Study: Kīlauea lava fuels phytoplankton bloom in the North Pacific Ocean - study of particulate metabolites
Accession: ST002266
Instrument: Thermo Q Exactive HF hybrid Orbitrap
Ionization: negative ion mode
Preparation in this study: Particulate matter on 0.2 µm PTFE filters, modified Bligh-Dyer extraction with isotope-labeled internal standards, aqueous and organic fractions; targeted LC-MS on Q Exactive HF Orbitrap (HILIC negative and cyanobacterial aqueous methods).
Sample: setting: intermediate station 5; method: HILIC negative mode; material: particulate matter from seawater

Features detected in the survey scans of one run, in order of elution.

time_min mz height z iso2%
10.94 131.274 1.9e5 - -
10.94 500.323 1.8e5 - -
10.94 693.336 1.8e5 - -
10.94 356.983 1.7e5 - -
10.94 784.337 1.6e5 - -
10.94 93.922 1.5e5 - -
10.94 552.661 1.3e5 - -
10.94 496.994 1.3e5 - -
10.94 553.327 1.3e5 - -
10.94 461.992 1.1e5 - -
10.94 641.665 1.1e5 - -
10.94 132.914 9.7e4 - -
10.94 258.964 8.8e4 - -
10.94 133.281 8.3e4 - -
10.94 96.927 7.9e4 - -
10.94 605.663 7.5e4 - -
10.94 589.328 7.4e4 - -
10.94 604.997 4.9e4 - -
10.96 498.991 1.8e5 - -
10.96 258.764 1.8e5 - -
10.96 128.515 1.7e5 - -
10.96 129.268 1.6e5 - -
10.96 835.346 1.3e5 - -
10.96 227.693 1.3e5 - -
10.96 132.857 1.2e5 - -
10.96 658.668 9.3e4 - -
10.96 246.982 9.1e4 - -
10.96 551.994 8.8e4 - -
10.96 640.333 8.2e4 - -
10.96 337.022 6.4e4 - -
10.97 837.342 2.3e5 - -
10.97 128.864 2.2e5 - -
10.97 82.953 2.1e5 - -
10.97 497.660 1.5e5 - -
10.97 132.492 8.1e4 - -
10.97 128.999 7.8e4 - -
10.97 407.990 7.4e4 - -
10.99 135.029 3.4e5 - -
10.99 256.767 2.4e5 - -
10.99 130.916 2.1e5 - -
10.99 128.918 2.0e5 - -
10.99 254.770 2.0e5 - -
10.99 227.689 1.2e5 - -
10.99 174.077 1.1e5 - -
10.99 95.919 1.0e5 - -
11.02 174.839 3.1e5 - -
11.02 172.841 2.2e5 - -
11.02 187.883 1.6e5 - -
11.02 196.065 8.5e4 - -
11.02 248.054 6.5e4 - -
11.03 184.894 1.8e5 - -
11.03 186.891 1.5e5 - -
11.03 246.870 1.0e5 - -
11.03 94.930 8.8e4 - -
11.05 167.836 2.8e5 - -
11.05 136.891 2.7e5 - -
11.05 170.833 2.3e5 - -
11.05 171.831 1.8e5 - -
11.05 168.836 1.7e5 - -
11.05 138.859 1.4e5 - -
11.05 178.945 1.3e5 - -
11.05 135.894 1.2e5 - -
11.05 257.939 1.2e5 - -
11.05 172.830 1.0e5 - -
11.05 148.949 6.2e4 - -
11.05 198.908 3.5e4 - -
11.06 142.916 1.8e5 - -
11.06 168.924 1.1e5 - -
11.06 91.058 9.3e4 - -
11.06 154.061 4.5e4 - -
11.06 85.028 4.5e4 - -
11.06 266.932 4.2e4 - -
11.06 196.911 3.7e4 - -
11.08 155.058 3.1e5 - -
11.08 166.927 2.6e5 - -
11.08 106.040 2.2e5 - -
11.08 209.942 1.1e5 - -
11.08 126.002 7.6e4 - -
11.08 60.967 6.7e4 - -
11.10 151.950 2.2e5 - -
11.10 208.941 2.0e5 - -
11.10 71.013 1.6e5 - -
11.10 130.027 6.5e4 - -
11.10 76.964 4.3e4 - -
11.10 114.901 3.4e4 - -
11.11 60.982 2.9e5 - -
11.11 122.951 1.8e5 - -
11.11 79.956 1.1e5 - -
11.11 214.783 4.9e4 - -
11.13 114.935 1.7e5 - -
11.13 214.081 1.3e5 - -
11.13 95.975 1.0e5 - -
11.13 61.017 8.1e4 - -
11.13 180.942 7.4e4 - -
11.13 188.903 5.4e4 - -
11.13 167.928 5.4e4 - -
11.13 239.113 3.3e4 - -
11.14 178.815 2.0e5 - -
11.14 127.025 4.1e4 - -
11.16 193.973 6.2e4 - -
